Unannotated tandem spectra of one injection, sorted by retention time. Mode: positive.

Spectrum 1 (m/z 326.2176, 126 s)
70.068 → 98
86.099 → 41
116.069 → 22
146.027 → 24
180.116 → 17
181.104 → 17
183.150 → 93
185.159 → 14
190.039 → 15
208.113 → 38
211.148 → 13
213.124 → 35
215.064 → 11
215.140 → 62
216.106 → 10
217.121 → 24
229.155 → 100
275.196 → 10
276.176 → 25
277.174 → 10
304.175 → 15
322.184 → 19

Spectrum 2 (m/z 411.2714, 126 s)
72.088 → 3
116.073 → 10
117.073 → 3
171.151 → 12
172.161 → 4
181.929 → 4
184.085 → 3
199.152 → 4
212.037 → 3
213.125 → 100
214.126 → 13
215.139 → 5
221.116 → 4
234.130 → 3
244.130 → 4
263.129 → 3
269.160 → 3
273.128 → 4
311.140 → 3
332.229 → 4
405.209 → 3
409.209 → 3

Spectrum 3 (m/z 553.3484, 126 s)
70.070 → 3
147.081 → 13
169.140 → 3
171.083 → 2
183.090 → 2
183.150 → 8
197.132 → 5
211.144 → 20
212.107 → 18
213.099 → 5
227.104 → 5
229.151 → 5
244.130 → 100
245.130 → 9
282.211 → 2
292.203 → 2
293.203 → 2
310.218 → 7
325.188 → 2
327.170 → 9
343.201 → 5
344.204 → 3

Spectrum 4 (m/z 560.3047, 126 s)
74.066 → 4
86.099 → 5
101.075 → 2
140.072 → 4
167.080 → 2
168.065 → 6
183.146 → 3
201.128 → 3
203.103 → 34
204.107 → 5
211.145 → 4
217.120 → 100
218.124 → 11
227.099 → 3
231.099 → 49
232.103 → 7
244.134 → 4
245.112 → 7
298.168 → 4
312.189 → 3
330.202 → 5
344.192 → 3

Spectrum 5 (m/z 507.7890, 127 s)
110.072 → 23
155.094 → 16
181.096 → 11
191.084 → 12
208.111 → 15
217.119 → 100
235.123 → 19
237.115 → 21
246.125 → 14
266.130 → 31
267.126 → 12
300.151 → 11
314.171 → 63
315.170 → 15
328.179 → 17
345.169 → 24
346.156 → 19
363.177 → 32
364.184 → 11
473.227 → 16
474.214 → 22
491.236 → 11

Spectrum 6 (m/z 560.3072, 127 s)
70.069 → 3
86.098 → 3
140.072 → 2
159.080 → 2
168.066 → 3
185.095 → 6
199.111 → 3
203.104 → 35
204.106 → 4
211.142 → 2
217.120 → 100
218.122 → 10
219.122 → 2
231.098 → 44
232.102 → 6
245.115 → 5
330.207 → 5
344.182 → 2

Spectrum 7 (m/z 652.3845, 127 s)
180.116 → 3
181.101 → 5
195.114 → 4
198.122 → 3
207.105 → 3
208.109 → 11
209.091 → 4
211.149 → 4
217.121 → 24
226.120 → 7
276.177 → 7
294.180 → 3
296.153 → 3
314.173 → 100
315.176 → 13
321.196 → 8
322.178 → 14
339.201 → 17
340.204 → 3
419.227 → 4
436.253 → 3
634.360 → 9

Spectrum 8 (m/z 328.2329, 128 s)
70.068 → 45
86.098 → 13
116.073 → 12
120.081 → 6
129.105 → 8
169.136 → 6
181.098 → 7
183.148 → 17
184.154 → 10
208.109 → 22
209.093 → 9
211.146 → 10
213.127 → 14
215.140 → 43
216.145 → 11
226.116 → 10
229.157 → 100
230.155 → 13
231.161 → 6
276.175 → 13
321.190 → 8
322.174 → 10

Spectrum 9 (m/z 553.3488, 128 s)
70.069 → 8
86.097 → 4
147.076 → 13
167.081 → 6
169.136 → 5
183.152 → 13
184.114 → 4
195.080 → 4
196.060 → 4
201.124 → 4
211.145 → 26
212.107 → 21
213.093 → 10
227.100 → 6
229.154 → 9
244.130 → 100
245.131 → 10
292.213 → 4
310.206 → 5
311.219 → 3
327.170 → 12
343.201 → 4

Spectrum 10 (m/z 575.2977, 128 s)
70.069 → 16
120.085 → 15
157.060 → 9
171.074 → 10
216.093 → 13
217.130 → 66
218.138 → 8
226.115 → 9
234.109 → 10
244.135 → 13
245.129 → 31
251.151 → 8
261.127 → 8
268.136 → 9
323.177 → 12
331.160 → 33
332.171 → 8
428.213 → 100
429.212 → 13
430.241 → 8
442.248 → 8
575.301 → 15

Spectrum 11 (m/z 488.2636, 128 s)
70.070 → 8
120.083 → 26
132.104 → 12
147.079 → 29
185.159 → 8
195.121 → 8
201.126 → 10
217.137 → 27
218.137 → 9
225.124 → 14
227.100 → 19
229.188 → 9
244.131 → 100
245.132 → 33
246.139 → 8
261.122 → 9
263.127 → 8
293.116 → 8
296.128 → 8
341.188 → 91
342.191 → 12
470.159 → 9

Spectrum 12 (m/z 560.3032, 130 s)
70.079 → 7
120.080 → 17
141.111 → 10
159.079 → 7
169.095 → 21
197.129 → 12
203.101 → 22
215.139 → 15
217.121 → 61
218.124 → 15
229.159 → 13
231.102 → 19
243.131 → 7
245.116 → 100
246.124 → 16
314.658 → 7
316.163 → 9
317.179 → 8
327.172 → 8
350.198 → 9
351.102 → 10
373.176 → 8

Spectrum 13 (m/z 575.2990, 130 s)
120.083 → 12
121.087 → 16
126.059 → 9
198.124 → 9
211.147 → 9
215.137 → 13
216.100 → 17
217.135 → 71
218.135 → 10
226.118 → 27
231.093 → 12
234.104 → 9
244.136 → 22
245.126 → 66
246.142 → 9
323.172 → 8
331.161 → 49
332.160 → 9
342.182 → 11
428.214 → 100
429.218 → 19
442.226 → 11

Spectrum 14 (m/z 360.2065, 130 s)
70.071 → 13
86.098 → 7
104.052 → 9
120.088 → 10
125.074 → 8
132.098 → 9
146.122 → 7
154.110 → 8
174.063 → 8
181.106 → 8
201.118 → 10
206.083 → 8
214.153 → 8
215.122 → 7
229.155 → 100
230.154 → 34
231.141 → 8
247.117 → 9
261.148 → 7
263.144 → 7
264.158 → 9
276.138 → 8

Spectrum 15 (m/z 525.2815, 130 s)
70.068 → 4
86.097 → 3
130.055 → 3
142.074 → 2
147.076 → 17
148.085 → 2
169.063 → 3
215.143 → 2
217.125 → 3
226.117 → 3
227.107 → 7
244.131 → 100
245.135 → 16
254.150 → 3
282.141 → 3
314.171 → 3
394.164 → 3

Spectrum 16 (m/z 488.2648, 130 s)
70.066 → 9
81.052 → 9
86.098 → 9
120.083 → 15
126.059 → 15
136.074 → 11
147.079 → 10
154.078 → 11
197.130 → 13
213.116 → 10
215.139 → 13
217.137 → 56
218.146 → 11
227.105 → 9
244.130 → 100
245.120 → 53
246.130 → 10
282.112 → 12
328.141 → 10
341.184 → 51
342.184 → 13
478.237 → 9

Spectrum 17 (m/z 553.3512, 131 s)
147.078 → 13
169.134 → 2
183.149 → 9
197.130 → 2
211.146 → 21
227.105 → 6
244.132 → 100
245.133 → 9
310.214 → 3
343.198 → 2

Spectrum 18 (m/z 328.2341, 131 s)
70.065 → 7
86.096 → 7
116.074 → 4
169.135 → 4
183.147 → 5
211.143 → 2
215.140 → 100
216.142 → 14
229.155 → 15
230.162 → 3

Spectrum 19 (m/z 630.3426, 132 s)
70.067 → 2
129.104 → 7
130.050 → 2
147.078 → 15
217.133 → 4
227.105 → 8
240.137 → 6
241.142 → 3
244.131 → 100
245.131 → 11
304.163 → 2
309.194 → 2
337.188 → 3
359.204 → 3
369.195 → 9
370.197 → 2
387.201 → 9
391.198 → 13
392.200 → 3
484.256 → 4

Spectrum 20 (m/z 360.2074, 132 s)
98.060 → 12
105.074 → 7
120.081 → 5
147.079 → 6
159.076 → 6
173.078 → 8
183.152 → 5
194.102 → 5
201.124 → 7
209.091 → 6
213.112 → 5
229.157 → 100
230.155 → 30
231.161 → 12
243.125 → 7
247.114 → 15
263.143 → 8
295.183 → 5
309.176 → 5
310.208 → 6
313.134 → 5
334.103 → 6

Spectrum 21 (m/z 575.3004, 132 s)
120.082 → 36
201.135 → 9
211.149 → 11
212.158 → 8
213.123 → 15
215.144 → 9
216.104 → 13
217.133 → 100
226.123 → 25
229.154 → 9
230.116 → 16
234.110 → 31
244.132 → 18
245.132 → 45
247.113 → 8
314.141 → 14
331.163 → 44
350.209 → 14
428.215 → 92
429.215 → 22
439.804 → 9
447.264 → 14

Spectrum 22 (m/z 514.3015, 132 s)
70.067 → 6
127.091 → 9
155.082 → 39
159.075 → 8
169.135 → 18
187.071 → 19
197.130 → 24
229.153 → 9
243.136 → 39
244.133 → 11
254.150 → 15
255.157 → 7
256.130 → 16
261.144 → 11
284.124 → 84
285.130 → 9
302.137 → 14
318.171 → 15
355.203 → 7
383.198 → 14
415.219 → 100
416.221 → 16

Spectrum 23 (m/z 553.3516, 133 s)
147.079 → 12
169.137 → 3
183.150 → 8
211.147 → 23
227.105 → 4
244.132 → 100
245.134 → 7
310.216 → 4
343.200 → 2

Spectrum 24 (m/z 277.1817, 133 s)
70.069 → 100
72.083 → 11
84.046 → 71
86.100 → 36
98.061 → 7
115.086 → 8
130.050 → 27
133.111 → 6
137.075 → 9
142.117 → 6
147.077 → 33
165.137 → 10
169.136 → 59
170.134 → 9
183.150 → 69
194.120 → 7
197.134 → 9
211.145 → 70
212.152 → 9
227.104 → 15
244.131 → 25
264.205 → 22

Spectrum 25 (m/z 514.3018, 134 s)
127.089 → 9
155.082 → 41
159.078 → 12
169.135 → 13
187.073 → 19
197.129 → 18
225.126 → 6
243.138 → 26
254.150 → 16
256.132 → 17
261.147 → 8
284.127 → 77
285.129 → 9
300.150 → 6
302.134 → 11
318.169 → 9
355.200 → 6
369.217 → 8
383.196 → 13
397.209 → 19
415.219 → 100
416.222 → 18

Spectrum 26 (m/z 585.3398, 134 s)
84.046 → 13
115.088 → 19
183.153 → 32
211.152 → 14
212.114 → 14
226.121 → 100
227.113 → 12
229.123 → 27
230.121 → 14
285.129 → 15
310.219 → 12
321.199 → 20
339.199 → 14
344.182 → 13
355.167 → 42
357.182 → 22
412.090 → 12
440.239 → 15
468.256 → 20
472.243 → 36
473.260 → 13
487.263 → 16

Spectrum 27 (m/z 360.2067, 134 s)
70.069 → 13
71.069 → 5
104.053 → 9
114.099 → 4
120.085 → 15
150.062 → 6
155.117 → 5
155.172 → 4
185.121 → 4
201.106 → 4
211.147 → 5
215.083 → 5
217.135 → 5
229.156 → 100
230.158 → 11
231.161 → 4
247.117 → 12
263.145 → 6
275.070 → 5
297.201 → 6
312.187 → 6
318.662 → 4

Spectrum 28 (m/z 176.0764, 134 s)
77.047 → 3
90.051 → 4
92.070 → 3
93.064 → 2
103.051 → 2
105.047 → 3
109.083 → 3
116.048 → 3
120.048 → 8
121.051 → 2
130.067 → 35
133.038 → 3
144.038 → 2
145.068 → 4
158.062 → 12
159.071 → 100
160.071 → 20
174.094 → 3
176.073 → 13

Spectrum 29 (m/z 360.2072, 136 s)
70.068 → 20
72.083 → 2
104.054 → 13
132.096 → 2
153.105 → 5
181.101 → 4
183.157 → 5
201.105 → 6
203.102 → 3
211.146 → 4
218.131 → 3
229.156 → 100
230.159 → 13
247.116 → 2
263.145 → 4
285.225 → 3
294.183 → 2
312.200 → 3
314.217 → 2

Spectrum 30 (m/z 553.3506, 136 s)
130.048 → 2
136.072 → 2
147.078 → 17
167.154 → 3
169.136 → 2
183.149 → 17
211.148 → 25
212.119 → 4
213.117 → 5
227.101 → 7
229.155 → 25
230.117 → 8
244.132 → 100
245.126 → 11
246.130 → 5
282.219 → 3
310.207 → 4
325.182 → 3
326.193 → 3
343.205 → 3
423.227 → 2
441.254 → 3

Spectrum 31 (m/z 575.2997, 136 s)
70.069 → 15
98.061 → 5
120.084 → 28
121.093 → 7
195.113 → 11
198.124 → 11
201.117 → 7
216.098 → 7
217.133 → 78
218.141 → 11
226.116 → 34
227.115 → 6
234.111 → 14
245.128 → 54
313.153 → 9
314.137 → 13
323.172 → 6
331.161 → 67
332.163 → 14
428.215 → 100
429.218 → 20
575.296 → 8

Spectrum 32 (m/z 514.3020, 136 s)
70.066 → 26
127.092 → 23
155.083 → 73
159.079 → 14
169.133 → 19
187.073 → 35
197.125 → 20
215.144 → 25
229.157 → 94
243.130 → 20
254.146 → 21
256.133 → 19
261.151 → 18
284.124 → 94
286.130 → 17
302.131 → 13
306.108 → 16
318.167 → 19
355.202 → 19
383.192 → 13
415.225 → 100
416.227 → 22

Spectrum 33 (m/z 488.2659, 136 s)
70.068 → 12
86.100 → 5
120.083 → 21
147.078 → 28
169.146 → 4
195.115 → 4
217.134 → 45
218.142 → 7
227.108 → 5
228.114 → 3
229.143 → 5
233.128 → 11
244.129 → 100
245.125 → 26
246.130 → 4
254.150 → 3
261.121 → 4
279.125 → 9
332.299 → 4
341.182 → 41
342.184 → 13
343.190 → 4

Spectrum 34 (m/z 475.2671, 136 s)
70.068 → 11
71.069 → 18
126.059 → 10
130.041 → 9
136.077 → 31
159.092 → 23
163.042 → 10
169.136 → 30
171.069 → 19
194.120 → 10
197.129 → 33
229.158 → 34
233.129 → 100
243.145 → 9
249.095 → 10
261.126 → 55
279.132 → 45
293.160 → 11
296.147 → 10
297.157 → 9
376.192 → 18
377.187 → 21

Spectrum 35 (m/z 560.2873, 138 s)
70.068 → 3
120.083 → 9
141.105 → 9
169.100 → 22
217.133 → 6
245.115 → 100
246.119 → 9
263.139 → 2
298.160 → 2
316.165 → 10
392.177 → 5
413.221 → 2
489.231 → 2

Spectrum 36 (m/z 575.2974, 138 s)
70.068 → 22
120.083 → 15
175.091 → 15
198.118 → 19
213.128 → 11
216.098 → 15
217.132 → 100
218.137 → 28
226.120 → 59
229.152 → 15
234.108 → 23
245.126 → 38
246.133 → 13
265.087 → 16
314.146 → 17
323.176 → 14
331.159 → 65
341.179 → 11
428.217 → 94
429.218 → 12
430.222 → 12
575.300 → 12

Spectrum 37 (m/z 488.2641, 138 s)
70.069 → 9
86.099 → 6
120.084 → 31
147.078 → 29
183.149 → 5
191.121 → 5
195.113 → 8
198.127 → 5
211.147 → 4
212.147 → 4
217.134 → 69
218.133 → 7
226.120 → 5
233.131 → 5
244.129 → 100
245.127 → 36
246.130 → 18
261.124 → 8
279.128 → 6
324.158 → 4
341.179 → 62
342.184 → 12

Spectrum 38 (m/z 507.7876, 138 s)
126.058 → 22
181.096 → 37
191.086 → 23
217.117 → 100
227.113 → 16
237.123 → 26
245.162 → 15
246.125 → 23
266.126 → 52
267.113 → 14
314.176 → 46
327.151 → 16
328.177 → 28
328.685 → 15
345.168 → 25
346.156 → 38
363.175 → 56
461.424 → 15
473.224 → 17
474.211 → 61
491.224 → 15
492.239 → 14

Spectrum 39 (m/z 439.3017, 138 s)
70.074 → 8
71.069 → 7
86.098 → 37
98.060 → 8
116.070 → 26
141.104 → 12
167.148 → 10
181.053 → 8
183.150 → 100
184.149 → 14
195.113 → 14
197.133 → 11
200.142 → 12
211.148 → 92
212.159 → 8
213.125 → 56
217.118 → 23
229.155 → 59
230.119 → 15
324.226 → 12
326.208 → 52
351.252 → 8

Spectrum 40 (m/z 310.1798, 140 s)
70.068 → 35
84.082 → 12
104.056 → 10
120.084 → 21
121.090 → 6
129.108 → 10
130.088 → 15
147.114 → 26
151.094 → 4
158.100 → 3
199.125 → 5
203.116 → 3
209.130 → 4
217.138 → 31
218.143 → 13
226.156 → 15
227.151 → 4
244.170 → 100
245.167 → 23
254.147 → 4
257.095 → 3
300.171 → 13

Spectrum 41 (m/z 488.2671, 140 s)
120.081 → 30
130.048 → 11
136.076 → 11
147.078 → 14
183.149 → 7
184.154 → 13
189.135 → 7
195.112 → 13
201.108 → 7
211.137 → 38
215.142 → 10
217.138 → 58
227.107 → 10
233.127 → 24
244.131 → 100
245.130 → 46
246.128 → 11
261.129 → 20
279.137 → 15
340.670 → 7
341.183 → 95
342.190 → 14

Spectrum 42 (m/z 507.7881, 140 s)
70.068 → 41
181.100 → 55
198.119 → 23
208.114 → 25
217.119 → 100
226.118 → 29
235.123 → 29
237.121 → 73
245.117 → 32
249.109 → 23
255.111 → 49
263.138 → 26
266.125 → 52
296.162 → 24
314.177 → 40
315.174 → 32
328.172 → 46
346.160 → 30
363.181 → 24
443.228 → 27
474.209 → 63
491.238 → 42

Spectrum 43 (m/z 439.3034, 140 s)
70.068 → 16
87.094 → 6
116.072 → 6
126.059 → 9
167.119 → 16
180.068 → 8
183.151 → 100
184.158 → 9
197.156 → 6
198.119 → 7
201.135 → 7
211.146 → 100
212.144 → 8
213.122 → 16
229.153 → 63
230.152 → 14
326.208 → 62
327.208 → 9
369.650 → 6
376.149 → 6
389.223 → 6
426.143 → 7

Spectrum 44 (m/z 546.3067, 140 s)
116.070 → 14
136.077 → 22
143.121 → 5
159.095 → 3
171.113 → 11
183.160 → 4
195.116 → 4
208.110 → 3
211.146 → 4
213.124 → 6
217.116 → 4
233.129 → 100
234.132 → 17
261.126 → 65
262.125 → 14
279.139 → 17
284.150 → 4
360.201 → 4
369.233 → 6
376.189 → 11
377.195 → 4
398.216 → 6

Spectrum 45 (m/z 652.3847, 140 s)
166.068 → 5
180.113 → 6
181.097 → 17
208.108 → 27
209.097 → 7
211.145 → 9
217.120 → 41
226.123 → 8
227.108 → 6
276.168 → 7
296.174 → 8
304.170 → 9
314.171 → 100
315.175 → 19
321.196 → 10
322.172 → 17
323.169 → 8
339.205 → 32
391.224 → 10
427.254 → 12
436.256 → 8
634.362 → 17

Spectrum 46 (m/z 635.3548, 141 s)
155.085 → 3
195.108 → 8
199.108 → 4
201.126 → 4
217.119 → 21
243.145 → 5
244.135 → 9
245.130 → 4
267.117 → 4
294.179 → 3
296.159 → 8
314.174 → 100
315.171 → 6
316.174 → 4
328.167 → 4
341.185 → 19
385.152 → 4
391.237 → 4
419.232 → 5
427.255 → 4
428.251 → 6
548.544 → 3

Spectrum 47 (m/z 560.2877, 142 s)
70.070 → 3
120.082 → 7
141.104 → 15
169.098 → 33
170.100 → 3
217.132 → 10
229.149 → 4
245.116 → 100
246.117 → 14
298.155 → 4
316.167 → 6
392.184 → 7
393.183 → 2
413.210 → 2

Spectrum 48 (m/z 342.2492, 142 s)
70.068 → 10
86.095 → 6
98.097 → 3
120.085 → 3
147.071 → 3
183.074 → 3
183.153 → 6
184.007 → 3
184.126 → 3
184.149 → 4
193.126 → 2
196.074 → 3
198.074 → 3
199.156 → 2
201.127 → 3
202.104 → 3
229.156 → 100
230.162 → 12
231.161 → 2
249.165 → 3
260.109 → 3
264.133 → 3

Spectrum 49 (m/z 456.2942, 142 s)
86.098 → 20
115.089 → 22
169.132 → 49
197.131 → 54
198.127 → 44
199.134 → 12
214.158 → 16
226.119 → 71
227.114 → 19
229.153 → 19
242.153 → 84
243.138 → 44
245.140 → 14
260.161 → 44
263.145 → 42
264.144 → 20
279.186 → 12
340.188 → 30
343.193 → 14
357.211 → 100
358.213 → 24
360.194 → 48

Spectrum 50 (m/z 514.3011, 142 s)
70.068 → 3
141.072 → 2
159.079 → 11
183.155 → 2
187.074 → 11
188.073 → 2
229.156 → 100
230.158 → 11
241.117 → 4
284.121 → 2
328.226 → 3

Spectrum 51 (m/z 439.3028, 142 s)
70.069 → 15
86.099 → 11
98.060 → 8
116.070 → 7
167.094 → 5
170.134 → 4
173.123 → 5
174.139 → 5
183.148 → 69
184.154 → 7
197.972 → 5
204.121 → 5
211.145 → 100
212.149 → 10
213.124 → 17
229.157 → 97
230.151 → 7
309.175 → 6
324.219 → 11
326.207 → 49
327.205 → 17
328.210 → 5

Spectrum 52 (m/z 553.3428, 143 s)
70.068 → 8
167.084 → 8
169.136 → 6
183.148 → 12
184.110 → 22
211.144 → 12
212.105 → 47
229.155 → 100
230.122 → 15
244.132 → 8
245.117 → 9
264.139 → 6
308.164 → 6
309.148 → 17
325.196 → 11
326.172 → 11
327.206 → 6
343.190 → 8
422.234 → 8
440.251 → 11
441.254 → 7
553.341 → 9

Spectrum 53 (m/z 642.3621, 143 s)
70.068 → 10
115.087 → 21
127.092 → 11
146.168 → 10
181.096 → 11
198.129 → 47
210.120 → 18
218.136 → 10
226.120 → 100
227.116 → 13
230.130 → 15
237.120 → 10
247.124 → 14
312.134 → 11
355.168 → 31
357.180 → 13
386.279 → 11
412.232 → 11
455.208 → 24
472.245 → 81
473.241 → 15
542.307 → 10

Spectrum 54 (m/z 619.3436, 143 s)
104.057 → 21
126.056 → 6
129.105 → 7
136.069 → 6
201.109 → 36
202.104 → 7
209.105 → 6
215.144 → 7
226.154 → 10
229.141 → 23
244.165 → 100
245.158 → 19
284.148 → 6
358.147 → 12
376.174 → 48
377.181 → 9
378.179 → 9
391.235 → 19
473.226 → 6
488.288 → 8
526.555 → 7
527.258 → 6

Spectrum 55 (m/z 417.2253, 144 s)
70.067 → 15
99.047 → 4
116.071 → 8
120.083 → 16
127.089 → 56
128.096 → 4
148.062 → 3
155.084 → 100
156.078 → 6
158.106 → 3
202.104 → 6
204.102 → 3
211.100 → 3
217.133 → 13
234.126 → 3
244.167 → 5
245.132 → 6
256.142 → 3
263.140 → 8
274.154 → 11
370.190 → 4
392.707 → 3

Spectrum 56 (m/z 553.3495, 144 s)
70.071 → 9
166.084 → 5
167.083 → 8
183.149 → 14
184.114 → 8
195.079 → 10
211.147 → 11
212.105 → 51
229.156 → 100
230.156 → 13
245.140 → 6
264.136 → 5
267.134 → 6
308.160 → 7
309.152 → 19
310.156 → 8
325.191 → 19
326.182 → 7
343.199 → 9
423.228 → 10
440.253 → 14
441.245 → 5

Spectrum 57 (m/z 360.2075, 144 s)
70.068 → 39
71.069 → 10
104.059 → 16
116.075 → 9
120.089 → 20
123.100 → 11
139.074 → 11
182.127 → 13
184.121 → 10
201.120 → 26
208.110 → 10
212.092 → 9
213.128 → 23
215.139 → 14
217.141 → 10
224.102 → 10
226.159 → 10
229.156 → 100
230.157 → 18
263.129 → 18
287.123 → 13
312.191 → 9

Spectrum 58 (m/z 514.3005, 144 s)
70.068 → 8
89.985 → 7
116.075 → 10
159.079 → 10
173.098 → 6
183.100 → 6
187.081 → 6
212.103 → 8
213.127 → 7
222.084 → 7
229.155 → 100
230.158 → 10
241.120 → 13
262.138 → 7
284.122 → 7
301.103 → 7
309.153 → 5
326.170 → 5
330.188 → 7
341.377 → 6
440.258 → 6
445.234 → 6

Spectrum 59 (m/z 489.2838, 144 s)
70.065 → 7
86.100 → 16
116.071 → 7
125.074 → 8
136.073 → 24
181.098 → 8
183.153 → 39
184.154 → 6
211.145 → 74
212.145 → 10
217.139 → 8
225.125 → 8
229.152 → 9
233.131 → 100
234.129 → 11
245.130 → 40
261.124 → 46
263.144 → 10
279.135 → 38
374.202 → 7
376.189 → 21
489.278 → 7

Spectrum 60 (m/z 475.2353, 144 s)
70.065 → 3
104.057 → 2
153.068 → 3
159.059 → 3
171.076 → 17
172.085 → 5
183.147 → 7
219.080 → 18
220.084 → 2
229.066 → 2
229.156 → 100
230.160 → 10
247.084 → 2
433.424 → 2

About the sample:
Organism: Pseudomonas aeruginosa
Mass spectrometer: microTOF LC
Sample: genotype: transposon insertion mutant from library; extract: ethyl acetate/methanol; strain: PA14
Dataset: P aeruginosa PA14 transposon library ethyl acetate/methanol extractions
